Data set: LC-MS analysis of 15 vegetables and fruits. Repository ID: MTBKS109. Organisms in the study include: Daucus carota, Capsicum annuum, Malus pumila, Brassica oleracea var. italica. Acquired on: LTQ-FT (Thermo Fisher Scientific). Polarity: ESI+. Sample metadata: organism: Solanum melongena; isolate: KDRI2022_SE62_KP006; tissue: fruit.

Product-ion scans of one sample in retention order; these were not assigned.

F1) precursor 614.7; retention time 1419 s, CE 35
m=355.2 i=400, m=356.1 i=392, m=357.0 i=465, m=482.7 i=318, m=484.2 i=482, m=485.3 i=999, m=486.2 i=338, m=553.6 i=160, m=596.2 i=597, m=597.3 i=286

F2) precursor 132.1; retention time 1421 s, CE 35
m=85.8 i=999

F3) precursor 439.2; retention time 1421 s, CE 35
m=272.0 i=65, m=290.0 i=393, m=308.0 i=999, m=422.2 i=41

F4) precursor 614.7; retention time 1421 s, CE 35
m=355.0 i=399, m=356.3 i=718, m=482.1 i=187, m=483.0 i=247, m=484.1 i=455, m=485.0 i=999, m=486.3 i=836, m=570.0 i=328, m=596.3 i=277, m=597.3 i=446

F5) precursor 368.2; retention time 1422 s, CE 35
m=109.9 i=20, m=132.0 i=999, m=155.9 i=124, m=237.0 i=71, m=350.1 i=38

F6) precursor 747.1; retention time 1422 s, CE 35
m=362.3 i=228, m=395.1 i=258, m=595.2 i=199, m=615.1 i=999, m=616.0 i=532, m=624.3 i=306, m=632.0 i=661, m=657.4 i=450, m=727.7 i=419, m=729.4 i=205

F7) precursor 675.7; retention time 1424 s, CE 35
m=359.2 i=275, m=407.1 i=347, m=431.2 i=583, m=501.3 i=288, m=543.9 i=999, m=546.2 i=601, m=573.6 i=358, m=576.9 i=331, m=632.7 i=252, m=657.8 i=697

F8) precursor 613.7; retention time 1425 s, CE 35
m=355.1 i=650, m=356.1 i=43, m=409.1 i=28, m=466.1 i=48, m=467.1 i=25, m=484.1 i=999, m=485.2 i=109, m=594.6 i=27, m=595.3 i=313, m=596.1 i=65

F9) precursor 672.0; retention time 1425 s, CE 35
m=406.2 i=260, m=420.8 i=278, m=480.2 i=276, m=539.2 i=335, m=541.0 i=485, m=572.3 i=542, m=627.2 i=599, m=631.4 i=257, m=653.4 i=999, m=655.5 i=315

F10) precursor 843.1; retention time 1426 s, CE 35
m=399.2 i=215, m=708.8 i=334, m=714.3 i=571, m=799.1 i=410, m=824.3 i=324, m=825.7 i=999

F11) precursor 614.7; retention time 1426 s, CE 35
m=355.2 i=335, m=356.1 i=482, m=357.2 i=119, m=482.7 i=118, m=484.2 i=231, m=485.1 i=999, m=486.2 i=608, m=568.0 i=123, m=596.2 i=193, m=597.0 i=134

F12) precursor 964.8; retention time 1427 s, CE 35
m=626.1 i=312, m=772.2 i=214, m=775.0 i=635, m=781.4 i=271, m=799.8 i=999, m=833.3 i=213

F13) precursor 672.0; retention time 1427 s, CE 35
m=345.4 i=280, m=359.4 i=442, m=468.1 i=329, m=502.7 i=289, m=509.2 i=999, m=513.6 i=245, m=608.1 i=296, m=617.4 i=299, m=625.4 i=340, m=653.2 i=321

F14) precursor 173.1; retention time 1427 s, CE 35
m=58.9 i=31, m=98.8 i=44, m=117.0 i=40, m=126.9 i=125, m=128.0 i=83, m=130.9 i=67, m=131.9 i=999, m=145.0 i=291, m=154.9 i=407, m=164.1 i=134

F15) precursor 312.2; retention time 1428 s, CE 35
m=132.0 i=999, m=150.0 i=379, m=237.0 i=32, m=264.9 i=29, m=265.9 i=38, m=267.1 i=38, m=283.3 i=31, m=294.0 i=295, m=295.2 i=78, m=302.7 i=34

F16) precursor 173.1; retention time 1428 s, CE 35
m=114.7 i=72, m=117.0 i=52, m=126.9 i=220, m=128.9 i=48, m=131.2 i=241, m=131.9 i=999, m=140.8 i=73, m=145.0 i=231, m=154.9 i=366, m=164.0 i=120

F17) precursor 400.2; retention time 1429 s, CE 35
m=132.0 i=140, m=136.1 i=125, m=136.9 i=385, m=258.2 i=157, m=268.8 i=999, m=309.9 i=103, m=340.9 i=88, m=355.8 i=145, m=356.8 i=162, m=382.0 i=312

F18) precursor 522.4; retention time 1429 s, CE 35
m=337.1 i=128, m=389.9 i=368, m=391.1 i=999, m=478.1 i=145, m=486.3 i=154, m=492.0 i=127, m=501.4 i=273, m=503.6 i=125, m=504.3 i=260, m=513.1 i=240

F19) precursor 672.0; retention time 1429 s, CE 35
m=213.9 i=359, m=215.5 i=338, m=485.2 i=596, m=524.1 i=374, m=540.1 i=762, m=541.6 i=616, m=573.8 i=979, m=627.9 i=505, m=652.2 i=394, m=653.9 i=999

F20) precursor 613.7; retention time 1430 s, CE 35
m=177.3 i=37, m=337.1 i=29, m=355.2 i=864, m=446.7 i=27, m=482.0 i=48, m=484.2 i=999, m=485.2 i=101, m=551.1 i=32, m=595.2 i=308, m=596.3 i=34

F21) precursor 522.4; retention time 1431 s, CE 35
m=215.1 i=375, m=372.3 i=255, m=383.5 i=256, m=385.3 i=244, m=391.1 i=999, m=393.1 i=307, m=407.2 i=368, m=424.0 i=326, m=462.2 i=281, m=476.3 i=406

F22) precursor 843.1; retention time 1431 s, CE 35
m=457.1 i=579, m=519.4 i=325, m=612.2 i=392, m=622.3 i=784, m=663.1 i=999, m=668.1 i=308, m=711.6 i=512, m=796.2 i=468, m=823.9 i=500

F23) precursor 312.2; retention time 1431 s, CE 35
m=132.0 i=999, m=150.0 i=340, m=221.6 i=39, m=247.1 i=51, m=266.1 i=28, m=271.0 i=39, m=294.1 i=235, m=295.2 i=142, m=303.0 i=40, m=303.8 i=42

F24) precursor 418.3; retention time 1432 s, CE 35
m=131.9 i=999, m=232.3 i=77, m=287.2 i=373, m=298.9 i=91, m=305.2 i=434, m=338.3 i=96, m=359.3 i=131, m=372.2 i=807, m=400.1 i=321, m=408.8 i=78

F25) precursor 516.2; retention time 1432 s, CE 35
m=187.1 i=138, m=201.1 i=66, m=204.9 i=324, m=336.1 i=67, m=385.1 i=238, m=386.1 i=362, m=387.2 i=999, m=441.2 i=296, m=449.2 i=55, m=452.8 i=80

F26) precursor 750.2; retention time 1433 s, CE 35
m=343.6 i=418, m=431.0 i=607, m=570.5 i=593, m=603.3 i=578, m=607.3 i=549, m=618.7 i=875, m=619.3 i=999, m=632.2 i=711, m=686.7 i=700, m=732.2 i=997

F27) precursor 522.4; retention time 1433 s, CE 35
m=290.9 i=281, m=391.1 i=999, m=423.9 i=500, m=456.5 i=299, m=459.1 i=576, m=460.2 i=799, m=477.4 i=374, m=504.2 i=720, m=505.1 i=577, m=513.5 i=287

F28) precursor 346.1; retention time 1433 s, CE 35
m=111.8 i=38, m=129.1 i=79, m=152.0 i=999, m=271.1 i=466, m=272.2 i=68, m=310.3 i=62, m=314.2 i=31, m=327.5 i=54, m=328.2 i=75, m=339.6 i=45

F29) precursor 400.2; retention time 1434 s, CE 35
m=132.0 i=130, m=136.9 i=454, m=258.1 i=281, m=268.4 i=238, m=269.1 i=999, m=310.0 i=151, m=310.8 i=93, m=354.5 i=109, m=383.1 i=94, m=394.3 i=84

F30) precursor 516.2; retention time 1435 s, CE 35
m=187.1 i=56, m=205.0 i=366, m=336.2 i=93, m=384.9 i=103, m=386.1 i=500, m=387.0 i=999, m=427.4 i=48, m=440.3 i=35, m=441.1 i=315, m=498.2 i=81

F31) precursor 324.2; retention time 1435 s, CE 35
m=212.1 i=31, m=268.1 i=999

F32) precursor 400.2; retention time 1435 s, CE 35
m=131.9 i=317, m=136.9 i=321, m=145.0 i=133, m=251.1 i=145, m=258.1 i=341, m=268.9 i=999, m=354.0 i=142, m=381.9 i=731, m=385.2 i=203, m=391.1 i=144

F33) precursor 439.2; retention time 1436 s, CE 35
m=132.0 i=95, m=231.0 i=166, m=260.2 i=99, m=289.8 i=138, m=291.1 i=381, m=308.0 i=999, m=309.1 i=763, m=401.2 i=92, m=404.1 i=120, m=423.2 i=368

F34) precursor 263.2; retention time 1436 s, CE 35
m=132.0 i=255, m=198.9 i=119, m=216.9 i=375, m=221.9 i=245, m=227.1 i=258, m=235.0 i=199, m=245.0 i=999, m=246.0 i=112, m=253.8 i=290, m=254.8 i=168

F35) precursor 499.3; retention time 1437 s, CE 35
m=411.2 i=999, m=481.2 i=26

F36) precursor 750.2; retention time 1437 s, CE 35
m=266.0 i=999, m=548.4 i=891, m=561.1 i=441, m=601.7 i=709, m=652.0 i=980, m=662.5 i=582, m=688.5 i=583, m=733.8 i=849

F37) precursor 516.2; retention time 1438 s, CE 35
m=187.0 i=155, m=205.0 i=456, m=298.3 i=91, m=336.0 i=131, m=369.3 i=105, m=385.3 i=220, m=386.1 i=781, m=387.1 i=999, m=441.1 i=352, m=498.0 i=135

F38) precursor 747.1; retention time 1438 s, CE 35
m=554.3 i=472, m=567.0 i=518, m=585.3 i=566, m=615.2 i=765, m=640.3 i=543, m=657.7 i=993, m=659.4 i=948, m=681.5 i=999, m=730.0 i=518, m=737.7 i=859

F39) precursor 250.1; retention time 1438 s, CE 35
m=71.9 i=20, m=89.0 i=23, m=233.1 i=21, m=241.6 i=999

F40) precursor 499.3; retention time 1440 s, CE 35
m=394.2 i=22, m=411.2 i=999, m=481.2 i=24

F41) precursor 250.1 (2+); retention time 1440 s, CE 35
m=71.9 i=26, m=88.9 i=23, m=241.6 i=999, m=394.1 i=60, m=410.3 i=28, m=411.2 i=208, m=412.3 i=27

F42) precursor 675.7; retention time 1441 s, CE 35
m=252.2 i=257, m=371.2 i=348, m=432.1 i=233, m=543.3 i=306, m=585.6 i=545, m=601.9 i=183, m=614.1 i=348, m=626.4 i=372, m=627.1 i=653, m=658.4 i=999

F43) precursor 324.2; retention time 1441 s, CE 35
m=212.1 i=34, m=268.1 i=999

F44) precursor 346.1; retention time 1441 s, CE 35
m=129.0 i=43, m=151.9 i=999, m=271.1 i=108, m=327.4 i=29, m=328.2 i=72, m=336.5 i=22

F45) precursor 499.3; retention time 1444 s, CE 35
m=394.2 i=23, m=411.2 i=999, m=481.2 i=24

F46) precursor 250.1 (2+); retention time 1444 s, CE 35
m=89.0 i=23, m=241.7 i=999, m=275.1 i=20, m=394.1 i=61, m=410.4 i=40, m=411.2 i=194, m=412.2 i=32

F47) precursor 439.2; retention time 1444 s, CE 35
m=271.9 i=59, m=290.0 i=431, m=308.0 i=999, m=379.1 i=25, m=393.3 i=25, m=421.2 i=65, m=422.1 i=40

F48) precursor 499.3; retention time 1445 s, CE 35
m=395.2 i=22, m=411.2 i=325, m=412.1 i=999, m=482.2 i=40

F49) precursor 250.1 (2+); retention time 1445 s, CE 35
m=71.9 i=20, m=88.9 i=23, m=241.7 i=999, m=242.6 i=21, m=394.1 i=61, m=410.5 i=30, m=411.2 i=168, m=412.2 i=45

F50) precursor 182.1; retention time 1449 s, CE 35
m=136.0 i=238, m=164.9 i=999

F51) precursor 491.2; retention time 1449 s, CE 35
m=146.9 i=40, m=147.9 i=36, m=165.0 i=208, m=182.0 i=999, m=233.1 i=36, m=328.8 i=31, m=340.2 i=33, m=344.0 i=69, m=473.2 i=30

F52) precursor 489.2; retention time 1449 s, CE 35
m=254.0 i=39, m=272.1 i=100, m=290.1 i=370, m=304.2 i=51, m=308.0 i=999, m=314.0 i=75, m=342.1 i=236, m=470.4 i=130, m=471.3 i=241, m=472.3 i=33

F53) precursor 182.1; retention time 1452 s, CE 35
m=135.9 i=255, m=164.9 i=999

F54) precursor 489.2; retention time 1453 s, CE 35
m=145.9 i=39, m=254.1 i=63, m=272.1 i=150, m=290.1 i=645, m=304.1 i=26, m=307.9 i=999, m=314.1 i=47, m=342.1 i=138, m=471.1 i=260, m=472.3 i=37

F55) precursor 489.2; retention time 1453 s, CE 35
m=146.9 i=48, m=147.9 i=38, m=165.0 i=128, m=182.0 i=999, m=233.0 i=28, m=312.2 i=21, m=339.9 i=68, m=344.0 i=45, m=473.1 i=39

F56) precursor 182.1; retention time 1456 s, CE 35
m=136.0 i=247, m=164.9 i=999

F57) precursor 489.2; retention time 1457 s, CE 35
m=145.9 i=27, m=254.0 i=60, m=272.1 i=161, m=290.0 i=576, m=307.9 i=999, m=314.2 i=26, m=342.1 i=141, m=470.4 i=67, m=471.2 i=110

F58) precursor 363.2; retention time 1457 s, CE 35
m=136.0 i=36, m=164.9 i=94, m=181.9 i=999, m=317.1 i=22, m=344.9 i=71, m=356.8 i=20

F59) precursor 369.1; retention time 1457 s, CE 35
m=136.0 i=43, m=165.0 i=111, m=182.0 i=999, m=362.3 i=21, m=363.0 i=25

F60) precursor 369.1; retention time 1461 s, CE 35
m=135.9 i=35, m=165.0 i=124, m=181.9 i=999

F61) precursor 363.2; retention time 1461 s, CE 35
m=136.0 i=42, m=165.0 i=117, m=182.0 i=999, m=317.3 i=23, m=345.1 i=60

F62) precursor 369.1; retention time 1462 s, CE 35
m=135.9 i=53, m=154.0 i=113, m=164.9 i=98, m=171.9 i=57, m=182.0 i=999, m=189.9 i=646, m=324.9 i=22, m=353.2 i=37

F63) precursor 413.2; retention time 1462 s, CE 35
m=165.0 i=72, m=182.0 i=967, m=196.0 i=88, m=214.0 i=579, m=231.9 i=578, m=394.3 i=294, m=394.9 i=999, m=396.2 i=68, m=404.1 i=80, m=404.8 i=61

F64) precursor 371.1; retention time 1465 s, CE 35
m=135.9 i=56, m=154.0 i=146, m=164.9 i=136, m=171.9 i=63, m=182.0 i=999, m=190.0 i=686, m=352.7 i=24

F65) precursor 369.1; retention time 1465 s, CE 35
m=135.9 i=53, m=147.0 i=23, m=156.0 i=30, m=165.0 i=135, m=182.0 i=999, m=350.9 i=20

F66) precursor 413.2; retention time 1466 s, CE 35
m=164.9 i=47, m=182.1 i=645, m=195.9 i=53, m=214.1 i=396, m=232.0 i=521, m=325.1 i=48, m=380.8 i=36, m=394.9 i=999, m=396.1 i=39, m=404.5 i=68

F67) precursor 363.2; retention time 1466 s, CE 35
m=135.9 i=39, m=165.0 i=81, m=182.1 i=999, m=189.1 i=30, m=231.9 i=32, m=317.1 i=33, m=319.1 i=38, m=345.0 i=106, m=353.6 i=62, m=357.1 i=40

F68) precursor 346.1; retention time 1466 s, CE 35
m=129.1 i=368, m=147.0 i=527, m=213.3 i=157, m=270.7 i=423, m=271.3 i=999, m=302.1 i=165, m=310.3 i=194, m=327.3 i=627, m=328.1 i=369, m=339.6 i=209

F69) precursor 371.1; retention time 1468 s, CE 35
m=136.0 i=45, m=153.9 i=108, m=165.0 i=122, m=171.9 i=67, m=182.0 i=999, m=190.0 i=671, m=353.2 i=29, m=355.0 i=31

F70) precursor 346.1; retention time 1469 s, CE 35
m=111.9 i=142, m=129.0 i=260, m=147.0 i=221, m=184.0 i=186, m=271.1 i=999, m=272.2 i=186, m=288.5 i=193, m=327.2 i=222, m=328.2 i=985, m=340.2 i=149

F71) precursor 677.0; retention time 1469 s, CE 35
m=367.3 i=463, m=445.2 i=345, m=456.3 i=757, m=487.2 i=715, m=488.2 i=694, m=496.2 i=296, m=529.9 i=453, m=547.7 i=320, m=644.5 i=704, m=658.9 i=999

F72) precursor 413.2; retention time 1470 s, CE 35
m=182.0 i=586, m=214.1 i=237, m=231.9 i=596, m=351.1 i=91, m=394.7 i=999, m=395.6 i=185, m=399.7 i=110, m=401.4 i=158, m=404.9 i=99, m=406.9 i=99

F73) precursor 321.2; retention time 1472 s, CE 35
m=132.0 i=36, m=154.0 i=21, m=172.0 i=36, m=189.9 i=999

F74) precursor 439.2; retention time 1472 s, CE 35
m=145.9 i=22, m=272.2 i=41, m=290.1 i=400, m=308.0 i=999, m=422.1 i=37

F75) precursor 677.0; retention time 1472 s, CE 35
m=397.3 i=512, m=428.3 i=217, m=495.0 i=280, m=496.1 i=268, m=509.0 i=211, m=573.6 i=252, m=604.5 i=432, m=658.5 i=999, m=659.3 i=497, m=660.2 i=200

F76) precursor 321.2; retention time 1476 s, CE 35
m=132.0 i=31, m=154.0 i=22, m=172.0 i=32, m=189.9 i=999

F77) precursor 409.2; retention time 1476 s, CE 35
m=223.8 i=22, m=242.0 i=20, m=259.8 i=270, m=277.9 i=999, m=391.3 i=24

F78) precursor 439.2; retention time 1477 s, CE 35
m=272.0 i=52, m=290.0 i=347, m=307.9 i=999, m=422.0 i=38

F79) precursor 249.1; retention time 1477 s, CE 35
m=178.0 i=999, m=232.0 i=888

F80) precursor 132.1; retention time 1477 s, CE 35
m=85.9 i=999

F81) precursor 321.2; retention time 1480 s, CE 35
m=132.0 i=28, m=172.0 i=34, m=189.9 i=999

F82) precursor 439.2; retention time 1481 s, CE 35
m=272.0 i=54, m=290.1 i=294, m=308.0 i=999, m=422.0 i=23

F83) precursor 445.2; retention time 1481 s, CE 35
m=138.0 i=27, m=145.9 i=68, m=245.1 i=690, m=254.0 i=23, m=272.0 i=205, m=290.0 i=791, m=307.9 i=999, m=427.2 i=23

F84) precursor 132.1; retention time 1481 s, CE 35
m=85.8 i=999

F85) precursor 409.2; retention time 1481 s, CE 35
m=223.7 i=26, m=231.0 i=28, m=242.0 i=28, m=245.1 i=26, m=260.0 i=332, m=277.5 i=205, m=278.1 i=999, m=333.9 i=55, m=362.8 i=32, m=391.2 i=66

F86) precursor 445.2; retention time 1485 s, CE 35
m=137.9 i=24, m=146.0 i=43, m=245.0 i=143, m=254.0 i=29, m=272.1 i=166, m=290.1 i=732, m=308.0 i=999

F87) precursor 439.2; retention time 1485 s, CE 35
m=272.0 i=60, m=290.1 i=319, m=308.0 i=999

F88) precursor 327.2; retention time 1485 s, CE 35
m=121.0 i=565, m=137.9 i=999, m=190.0 i=126, m=251.0 i=25, m=270.3 i=23

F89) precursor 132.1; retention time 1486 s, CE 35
m=85.9 i=999

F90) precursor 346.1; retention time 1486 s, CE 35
m=129.0 i=999, m=183.0 i=241, m=183.9 i=340, m=217.0 i=245, m=228.2 i=464, m=271.2 i=680, m=286.0 i=335, m=327.2 i=719, m=328.2 i=780, m=340.6 i=254

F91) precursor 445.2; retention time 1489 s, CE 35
m=138.0 i=27, m=146.1 i=40, m=187.0 i=54, m=245.1 i=60, m=254.1 i=32, m=272.1 i=198, m=290.0 i=804, m=308.0 i=999, m=427.1 i=46

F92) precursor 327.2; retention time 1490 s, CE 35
m=120.9 i=521, m=137.9 i=999, m=190.0 i=119, m=270.1 i=25

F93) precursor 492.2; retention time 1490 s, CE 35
m=153.0 i=353, m=159.0 i=405, m=293.4 i=295, m=308.4 i=330, m=329.7 i=518, m=349.4 i=357, m=360.3 i=545, m=447.2 i=575, m=468.1 i=652, m=474.2 i=999

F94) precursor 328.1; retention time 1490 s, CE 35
m=120.9 i=42, m=121.9 i=21, m=137.9 i=65, m=139.0 i=41, m=165.9 i=999

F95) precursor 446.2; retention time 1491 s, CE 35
m=152.0 i=224, m=187.1 i=103, m=188.1 i=104, m=271.9 i=110, m=273.1 i=195, m=290.1 i=694, m=291.0 i=669, m=307.9 i=769, m=309.1 i=999, m=428.2 i=178

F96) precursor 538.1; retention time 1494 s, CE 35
m=231.1 i=72, m=306.0 i=121, m=317.1 i=42, m=334.1 i=999, m=409.0 i=745, m=520.2 i=101

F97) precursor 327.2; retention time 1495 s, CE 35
m=121.0 i=582, m=137.9 i=999, m=190.0 i=110, m=250.9 i=42, m=269.2 i=23, m=270.1 i=38, m=309.2 i=24

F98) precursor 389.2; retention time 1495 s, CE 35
m=143.0 i=29, m=148.0 i=48, m=197.0 i=349, m=242.0 i=630, m=247.0 i=999, m=371.1 i=132

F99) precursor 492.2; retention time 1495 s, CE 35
m=233.1 i=710, m=272.5 i=435, m=313.0 i=480, m=318.3 i=999, m=329.9 i=832, m=363.2 i=504, m=421.9 i=663, m=434.4 i=437, m=447.0 i=910, m=474.1 i=849

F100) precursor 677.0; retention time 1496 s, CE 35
m=308.0 i=296, m=348.3 i=447, m=446.2 i=389, m=513.1 i=264, m=522.2 i=459, m=529.9 i=323, m=603.9 i=259, m=654.6 i=999, m=658.2 i=798, m=659.3 i=379

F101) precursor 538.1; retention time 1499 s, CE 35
m=231.0 i=59, m=306.0 i=103, m=317.0 i=48, m=334.0 i=999, m=409.0 i=672, m=520.2 i=108

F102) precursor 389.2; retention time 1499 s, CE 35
m=142.9 i=41, m=147.9 i=62, m=197.0 i=300, m=213.9 i=27, m=242.0 i=694, m=247.0 i=999, m=371.2 i=160

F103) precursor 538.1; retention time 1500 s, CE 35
m=231.0 i=49, m=232.1 i=46, m=306.1 i=62, m=307.0 i=104, m=318.1 i=41, m=334.0 i=578, m=335.1 i=999, m=409.1 i=353, m=410.1 i=821, m=521.2 i=182

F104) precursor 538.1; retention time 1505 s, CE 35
m=231.1 i=59, m=306.1 i=112, m=317.1 i=41, m=334.0 i=999, m=409.0 i=685, m=520.1 i=100

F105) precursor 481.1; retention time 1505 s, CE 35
m=334.1 i=23, m=335.0 i=21, m=352.0 i=999, m=463.1 i=80

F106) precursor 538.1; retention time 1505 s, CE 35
m=231.0 i=87, m=232.1 i=46, m=306.0 i=99, m=307.1 i=121, m=318.1 i=53, m=334.1 i=834, m=335.0 i=999, m=409.1 i=496, m=410.1 i=918, m=521.3 i=203

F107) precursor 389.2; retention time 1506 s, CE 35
m=148.0 i=49, m=197.0 i=287, m=213.6 i=26, m=242.0 i=493, m=247.0 i=999, m=343.3 i=23, m=371.2 i=202, m=380.0 i=21

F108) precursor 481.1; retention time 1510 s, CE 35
m=335.1 i=21, m=352.0 i=999, m=463.2 i=79

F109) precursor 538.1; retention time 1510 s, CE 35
m=230.9 i=49, m=232.0 i=39, m=306.0 i=91, m=307.1 i=96, m=318.2 i=49, m=334.0 i=585, m=335.0 i=999, m=409.0 i=356, m=410.1 i=746, m=521.2 i=178

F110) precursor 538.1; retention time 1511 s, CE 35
m=231.0 i=46, m=308.0 i=114, m=319.0 i=48, m=334.0 i=169, m=335.1 i=252, m=336.0 i=999, m=409.0 i=105, m=410.1 i=231, m=411.1 i=726, m=522.3 i=121

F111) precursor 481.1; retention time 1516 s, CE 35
m=352.0 i=999, m=463.1 i=73

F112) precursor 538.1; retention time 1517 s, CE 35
m=231.0 i=46, m=308.0 i=108, m=319.1 i=45, m=334.0 i=157, m=335.1 i=205, m=336.1 i=999, m=409.1 i=68, m=410.2 i=124, m=411.1 i=860, m=522.2 i=145

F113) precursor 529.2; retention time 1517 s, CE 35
m=252.0 i=41, m=292.0 i=45, m=295.1 i=73, m=319.1 i=136, m=320.1 i=274, m=337.1 i=999, m=355.2 i=43, m=483.2 i=149, m=511.2 i=354, m=512.2 i=263

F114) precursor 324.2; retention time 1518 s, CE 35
m=212.0 i=26, m=268.1 i=999

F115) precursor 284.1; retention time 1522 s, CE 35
m=151.9 i=999

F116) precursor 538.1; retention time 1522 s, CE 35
m=231.1 i=42, m=308.0 i=118, m=319.1 i=44, m=334.1 i=218, m=335.2 i=340, m=336.0 i=999, m=409.0 i=84, m=410.2 i=232, m=411.1 i=824, m=522.1 i=157

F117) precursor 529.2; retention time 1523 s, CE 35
m=252.1 i=36, m=295.1 i=69, m=319.1 i=119, m=320.1 i=235, m=337.1 i=999, m=338.1 i=43, m=355.2 i=39, m=483.2 i=122, m=511.2 i=315, m=512.1 i=307

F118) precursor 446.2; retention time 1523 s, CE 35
m=134.8 i=81, m=151.9 i=999, m=428.3 i=41
